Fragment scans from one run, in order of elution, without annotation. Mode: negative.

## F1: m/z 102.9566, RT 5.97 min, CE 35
x = 51.8275 relInt = 797; x = 52.9114 relInt = 789; x = 78.9417 relInt = 1000; x = 100.1150 relInt = 841

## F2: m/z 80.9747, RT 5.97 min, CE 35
x = 55.5660 relInt = 1000; x = 57.9568 relInt = 959; x = 60.1572 relInt = 986; x = 66.1005 relInt = 833

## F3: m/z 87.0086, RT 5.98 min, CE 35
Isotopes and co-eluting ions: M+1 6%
x = 50.9754 relInt = 892; x = 68.8877 relInt = 924; x = 82.0744 relInt = 1000; x = 87.0082 relInt = 997

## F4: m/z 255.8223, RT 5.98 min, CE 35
x = 61.9879 relInt = 242; x = 119.9467 relInt = 213; x = 184.8761 relInt = 100; x = 191.8487 relInt = 83; x = 219.8341 relInt = 130; x = 219.8453 relInt = 1000

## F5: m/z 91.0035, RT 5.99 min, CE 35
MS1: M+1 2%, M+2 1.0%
x = 52.0668 relInt = 760; x = 52.5257 relInt = 828; x = 54.8800 relInt = 899; x = 56.1925 relInt = 875; x = 57.7494 relInt = 1000; x = 66.6511 relInt = 823; x = 73.5742 relInt = 798; x = 77.7791 relInt = 691; x = 79.1203 relInt = 763; x = 80.3006 relInt = 734; x = 83.5958 relInt = 822; x = 86.9150 relInt = 798; x = 87.0351 relInt = 880

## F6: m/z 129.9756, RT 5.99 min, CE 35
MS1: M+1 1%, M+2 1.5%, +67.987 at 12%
x = 61.9881 relInt = 1000

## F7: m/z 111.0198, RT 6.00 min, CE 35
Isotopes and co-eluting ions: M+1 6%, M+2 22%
x = 57.9707 relInt = 469; x = 63.0336 relInt = 459; x = 111.0196 relInt = 1000

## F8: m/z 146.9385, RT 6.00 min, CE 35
x = 61.9881 relInt = 1000

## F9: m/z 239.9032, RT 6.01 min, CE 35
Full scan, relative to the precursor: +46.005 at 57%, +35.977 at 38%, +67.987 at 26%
x = 52.9692 relInt = 860; x = 57.4129 relInt = 848; x = 61.2500 relInt = 980; x = 65.2905 relInt = 976; x = 66.1917 relInt = 927; x = 69.8006 relInt = 854; x = 92.2326 relInt = 890; x = 94.5253 relInt = 1000; x = 164.5768 relInt = 844; x = 166.2810 relInt = 909; x = 195.4099 relInt = 784; x = 199.4135 relInt = 930; x = 211.3351 relInt = 888

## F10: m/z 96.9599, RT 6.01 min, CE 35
x = 58.0609 relInt = 90; x = 58.0657 relInt = 89; x = 59.0886 relInt = 109; x = 66.0427 relInt = 98; x = 78.9587 relInt = 1000; x = 79.9568 relInt = 372; x = 96.9597 relInt = 981

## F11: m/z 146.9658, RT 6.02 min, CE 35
x = 61.9881 relInt = 1000

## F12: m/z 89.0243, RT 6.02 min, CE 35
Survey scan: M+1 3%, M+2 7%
x = 50.6269 relInt = 158; x = 51.3419 relInt = 159; x = 61.5273 relInt = 159; x = 65.6078 relInt = 164; x = 77.6648 relInt = 173; x = 89.0241 relInt = 1000

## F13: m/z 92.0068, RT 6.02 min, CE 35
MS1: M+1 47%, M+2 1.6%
x = 50.4360 relInt = 1000; x = 54.6430 relInt = 770; x = 55.2968 relInt = 960; x = 72.2006 relInt = 721; x = 72.2258 relInt = 851; x = 72.2282 relInt = 920

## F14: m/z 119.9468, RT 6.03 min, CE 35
x = 51.0790 relInt = 64; x = 61.9881 relInt = 1000; x = 66.0180 relInt = 61; x = 75.9474 relInt = 58

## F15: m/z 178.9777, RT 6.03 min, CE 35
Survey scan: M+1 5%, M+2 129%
x = 51.0440 relInt = 176; x = 51.9964 relInt = 173; x = 57.9980 relInt = 177; x = 61.9534 relInt = 212; x = 90.9977 relInt = 803; x = 98.0693 relInt = 198; x = 134.9878 relInt = 1000

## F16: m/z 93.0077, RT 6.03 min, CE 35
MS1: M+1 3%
x = 56.6124 relInt = 760; x = 64.1328 relInt = 917; x = 64.7408 relInt = 799; x = 66.2472 relInt = 1000; x = 70.8121 relInt = 906; x = 76.0054 relInt = 892; x = 83.3601 relInt = 756; x = 84.5192 relInt = 786; x = 88.4818 relInt = 894

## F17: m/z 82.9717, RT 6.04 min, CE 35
x = 50.5073 relInt = 930; x = 52.7696 relInt = 899; x = 60.4921 relInt = 922; x = 61.2463 relInt = 971; x = 80.5229 relInt = 1000

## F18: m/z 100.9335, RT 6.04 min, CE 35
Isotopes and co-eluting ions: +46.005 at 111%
x = 52.9355 relInt = 721; x = 59.6551 relInt = 814; x = 62.1594 relInt = 775; x = 67.1270 relInt = 762; x = 69.5525 relInt = 811; x = 71.8234 relInt = 820; x = 81.4677 relInt = 1000

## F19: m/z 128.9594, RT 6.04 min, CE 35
x = 50.9525 relInt = 871; x = 53.0551 relInt = 928; x = 53.7206 relInt = 887; x = 55.0626 relInt = 775; x = 68.1378 relInt = 865; x = 69.2165 relInt = 842; x = 84.1909 relInt = 860; x = 88.4816 relInt = 868; x = 92.3965 relInt = 865; x = 113.8161 relInt = 1000

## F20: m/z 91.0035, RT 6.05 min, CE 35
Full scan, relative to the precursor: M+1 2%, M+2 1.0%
x = 52.9164 relInt = 914; x = 56.2179 relInt = 804; x = 58.1815 relInt = 1000; x = 62.6990 relInt = 938; x = 79.4719 relInt = 899; x = 79.6815 relInt = 812

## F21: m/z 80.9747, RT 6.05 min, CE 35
x = 70.5517 relInt = 976; x = 73.6958 relInt = 1000

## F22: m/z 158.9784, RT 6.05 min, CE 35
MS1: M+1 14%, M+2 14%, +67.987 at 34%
x = 68.9953 relInt = 208; x = 102.9884 relInt = 1000; x = 110.0283 relInt = 98; x = 130.9832 relInt = 645

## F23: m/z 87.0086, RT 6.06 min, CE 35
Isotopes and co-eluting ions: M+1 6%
x = 50.9653 relInt = 795; x = 56.6801 relInt = 908; x = 57.6140 relInt = 796; x = 57.8356 relInt = 1000; x = 69.1751 relInt = 777

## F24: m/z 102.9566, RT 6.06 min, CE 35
x = 52.1970 relInt = 1000; x = 67.9560 relInt = 855; x = 70.1890 relInt = 993; x = 75.8350 relInt = 922; x = 83.0470 relInt = 913; x = 83.8443 relInt = 968; x = 93.9408 relInt = 951

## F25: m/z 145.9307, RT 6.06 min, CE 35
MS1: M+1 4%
x = 50.8665 relInt = 171; x = 55.6049 relInt = 182; x = 61.4095 relInt = 177; x = 61.9881 relInt = 1000; x = 61.9895 relInt = 229; x = 78.7326 relInt = 216; x = 91.3707 relInt = 185; x = 121.3284 relInt = 235; x = 124.7451 relInt = 238

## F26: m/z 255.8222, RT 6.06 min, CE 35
x = 61.9879 relInt = 479; x = 83.0765 relInt = 119; x = 90.9584 relInt = 125; x = 116.1265 relInt = 121; x = 119.9465 relInt = 238; x = 168.1854 relInt = 112; x = 219.8450 relInt = 1000

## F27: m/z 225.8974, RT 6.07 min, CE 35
x = 57.0465 relInt = 267; x = 61.9880 relInt = 454; x = 84.9941 relInt = 294; x = 85.0984 relInt = 277; x = 91.9117 relInt = 1000; x = 135.9015 relInt = 571; x = 150.0010 relInt = 391; x = 164.0806 relInt = 296; x = 223.0729 relInt = 276

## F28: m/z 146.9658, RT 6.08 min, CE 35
x = 61.9881 relInt = 1000

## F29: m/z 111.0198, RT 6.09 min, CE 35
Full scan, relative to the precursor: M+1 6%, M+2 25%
x = 55.0215 relInt = 865; x = 58.6854 relInt = 861; x = 60.2465 relInt = 864; x = 65.2997 relInt = 994; x = 73.5466 relInt = 992; x = 76.2088 relInt = 848; x = 111.0197 relInt = 1000

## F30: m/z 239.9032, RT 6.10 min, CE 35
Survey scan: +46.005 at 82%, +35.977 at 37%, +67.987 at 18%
x = 85.1229 relInt = 969; x = 89.4888 relInt = 880; x = 98.3661 relInt = 738; x = 106.7230 relInt = 1000; x = 108.1542 relInt = 900; x = 127.6407 relInt = 825; x = 133.0930 relInt = 958; x = 138.0745 relInt = 750; x = 163.7536 relInt = 940; x = 185.5019 relInt = 921; x = 206.2002 relInt = 886; x = 236.3882 relInt = 906

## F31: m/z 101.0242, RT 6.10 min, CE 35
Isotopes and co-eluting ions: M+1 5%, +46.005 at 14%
x = 57.9828 relInt = 843; x = 60.6897 relInt = 896; x = 62.0346 relInt = 854; x = 63.2309 relInt = 1000; x = 71.4265 relInt = 938; x = 85.4907 relInt = 866

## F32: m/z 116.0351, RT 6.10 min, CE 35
x = 54.6249 relInt = 298; x = 55.5505 relInt = 295; x = 60.4730 relInt = 337; x = 68.0162 relInt = 284; x = 86.2348 relInt = 305; x = 99.9254 relInt = 1000

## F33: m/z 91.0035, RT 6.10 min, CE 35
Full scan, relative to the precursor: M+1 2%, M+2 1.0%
x = 52.9534 relInt = 745; x = 54.9881 relInt = 741; x = 63.0263 relInt = 1000; x = 80.0913 relInt = 748

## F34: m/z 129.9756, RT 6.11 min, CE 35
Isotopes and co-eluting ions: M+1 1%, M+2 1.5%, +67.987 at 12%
x = 61.9881 relInt = 1000

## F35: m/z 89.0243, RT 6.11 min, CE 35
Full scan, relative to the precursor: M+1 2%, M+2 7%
x = 55.1871 relInt = 122; x = 59.0215 relInt = 139; x = 62.8719 relInt = 161; x = 64.6470 relInt = 117; x = 66.8383 relInt = 121; x = 68.3692 relInt = 125; x = 70.3233 relInt = 121; x = 70.9208 relInt = 122; x = 82.1537 relInt = 124; x = 83.7256 relInt = 151; x = 86.6091 relInt = 138; x = 89.0241 relInt = 1000

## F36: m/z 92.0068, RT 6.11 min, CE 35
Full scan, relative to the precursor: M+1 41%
x = 51.1936 relInt = 911; x = 52.0542 relInt = 809; x = 52.3727 relInt = 995; x = 55.4418 relInt = 1000; x = 62.7083 relInt = 833; x = 65.0410 relInt = 839; x = 66.8211 relInt = 932; x = 71.7463 relInt = 989; x = 74.4758 relInt = 856

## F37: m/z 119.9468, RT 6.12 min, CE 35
x = 56.2982 relInt = 58; x = 59.1470 relInt = 62; x = 61.9881 relInt = 1000; x = 68.8449 relInt = 60; x = 89.9202 relInt = 61; x = 97.0059 relInt = 82; x = 98.5688 relInt = 70; x = 104.3614 relInt = 65

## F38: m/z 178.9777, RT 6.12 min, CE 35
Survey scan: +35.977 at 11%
x = 67.0744 relInt = 208; x = 78.0803 relInt = 234; x = 90.9976 relInt = 1000; x = 91.0677 relInt = 217; x = 119.1021 relInt = 222; x = 134.9874 relInt = 876

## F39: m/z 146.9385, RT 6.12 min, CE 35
x = 61.9881 relInt = 1000

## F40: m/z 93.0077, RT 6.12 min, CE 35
x = 58.6713 relInt = 968; x = 62.8192 relInt = 935; x = 69.2391 relInt = 893; x = 71.2563 relInt = 932; x = 71.5254 relInt = 934; x = 73.8925 relInt = 983; x = 80.0844 relInt = 1000

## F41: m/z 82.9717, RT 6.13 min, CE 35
x = 59.2938 relInt = 876; x = 60.5230 relInt = 796; x = 61.3832 relInt = 924; x = 63.0336 relInt = 807; x = 66.6068 relInt = 1000; x = 76.3240 relInt = 904

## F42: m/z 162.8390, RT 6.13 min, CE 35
x = 97.9144 relInt = 527; x = 144.9453 relInt = 533; x = 149.9827 relInt = 743; x = 149.9960 relInt = 826; x = 150.0295 relInt = 617; x = 162.8380 relInt = 1000

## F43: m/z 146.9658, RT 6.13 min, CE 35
x = 61.9881 relInt = 1000

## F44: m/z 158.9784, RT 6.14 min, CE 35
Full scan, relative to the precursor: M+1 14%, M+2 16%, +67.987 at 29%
x = 68.9953 relInt = 246; x = 102.9885 relInt = 1000; x = 128.8295 relInt = 108; x = 130.9834 relInt = 738

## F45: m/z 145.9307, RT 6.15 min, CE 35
x = 59.2743 relInt = 196; x = 61.1626 relInt = 208; x = 61.9881 relInt = 1000; x = 76.5393 relInt = 207; x = 80.1609 relInt = 208; x = 101.0600 relInt = 220; x = 124.7176 relInt = 212; x = 128.0273 relInt = 187; x = 140.3417 relInt = 203

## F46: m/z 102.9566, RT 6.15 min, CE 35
x = 52.8736 relInt = 834; x = 54.8321 relInt = 1000; x = 61.0199 relInt = 801; x = 68.5251 relInt = 898; x = 76.5118 relInt = 805; x = 96.7314 relInt = 981

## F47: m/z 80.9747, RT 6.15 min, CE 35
x = 61.9273 relInt = 1000; x = 62.5268 relInt = 894

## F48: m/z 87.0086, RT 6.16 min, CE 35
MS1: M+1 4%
x = 59.4793 relInt = 1000; x = 62.0358 relInt = 783; x = 67.3280 relInt = 828; x = 72.6693 relInt = 981; x = 77.6082 relInt = 801; x = 78.8119 relInt = 820

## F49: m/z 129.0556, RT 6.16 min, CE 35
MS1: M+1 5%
x = 51.0172 relInt = 508; x = 59.9167 relInt = 472; x = 61.9880 relInt = 1000; x = 67.9155 relInt = 489; x = 129.0554 relInt = 801

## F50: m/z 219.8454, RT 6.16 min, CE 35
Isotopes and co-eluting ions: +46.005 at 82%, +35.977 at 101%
x = 75.9687 relInt = 833; x = 80.1067 relInt = 664; x = 149.9973 relInt = 1000; x = 150.0120 relInt = 786; x = 180.0629 relInt = 687; x = 215.0439 relInt = 743

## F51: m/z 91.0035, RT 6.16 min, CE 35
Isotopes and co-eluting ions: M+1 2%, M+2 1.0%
x = 50.6654 relInt = 951; x = 52.7069 relInt = 837; x = 55.1288 relInt = 1000; x = 56.3940 relInt = 835; x = 64.6520 relInt = 852; x = 74.5369 relInt = 886; x = 87.0300 relInt = 927

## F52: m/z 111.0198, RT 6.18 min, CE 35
x = 54.4554 relInt = 858; x = 57.0131 relInt = 880; x = 66.1763 relInt = 923; x = 88.6473 relInt = 1000

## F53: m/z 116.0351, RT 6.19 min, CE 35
x = 53.4664 relInt = 520; x = 79.4592 relInt = 521; x = 92.9254 relInt = 411; x = 95.5952 relInt = 410; x = 99.9253 relInt = 1000; x = 100.2856 relInt = 425; x = 107.5775 relInt = 416

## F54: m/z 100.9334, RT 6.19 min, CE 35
x = 50.5179 relInt = 1000; x = 62.0762 relInt = 784; x = 66.2617 relInt = 792; x = 73.3045 relInt = 719; x = 83.4249 relInt = 861; x = 84.4119 relInt = 844; x = 84.7459 relInt = 814

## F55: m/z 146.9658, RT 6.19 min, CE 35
x = 61.9881 relInt = 1000

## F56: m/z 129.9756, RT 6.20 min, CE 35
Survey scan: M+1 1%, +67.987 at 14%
x = 61.9881 relInt = 1000

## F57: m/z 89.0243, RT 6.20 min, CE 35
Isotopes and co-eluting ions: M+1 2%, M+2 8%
x = 62.9068 relInt = 162; x = 63.5048 relInt = 182; x = 64.2215 relInt = 164; x = 85.0661 relInt = 209; x = 87.2011 relInt = 192; x = 89.0240 relInt = 1000

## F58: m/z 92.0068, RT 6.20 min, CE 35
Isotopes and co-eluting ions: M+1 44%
x = 52.7083 relInt = 1000; x = 59.3833 relInt = 992; x = 87.0871 relInt = 882

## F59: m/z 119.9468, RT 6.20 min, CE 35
x = 52.5438 relInt = 75; x = 59.1705 relInt = 61; x = 61.9880 relInt = 1000; x = 65.1175 relInt = 77; x = 74.0767 relInt = 76; x = 80.6691 relInt = 61; x = 82.5314 relInt = 60; x = 94.4334 relInt = 71; x = 110.7350 relInt = 82

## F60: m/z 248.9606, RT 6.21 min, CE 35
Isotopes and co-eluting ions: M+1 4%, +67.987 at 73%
x = 62.9915 relInt = 58; x = 81.0916 relInt = 62; x = 88.9704 relInt = 59; x = 95.9911 relInt = 61; x = 112.9853 relInt = 1000; x = 163.1753 relInt = 65

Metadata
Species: Vibrio cholerae
Acquired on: Thermo Fusion Orbitrap
Strain: N16961 background
Method: rp neg
Material: bacterial cells
This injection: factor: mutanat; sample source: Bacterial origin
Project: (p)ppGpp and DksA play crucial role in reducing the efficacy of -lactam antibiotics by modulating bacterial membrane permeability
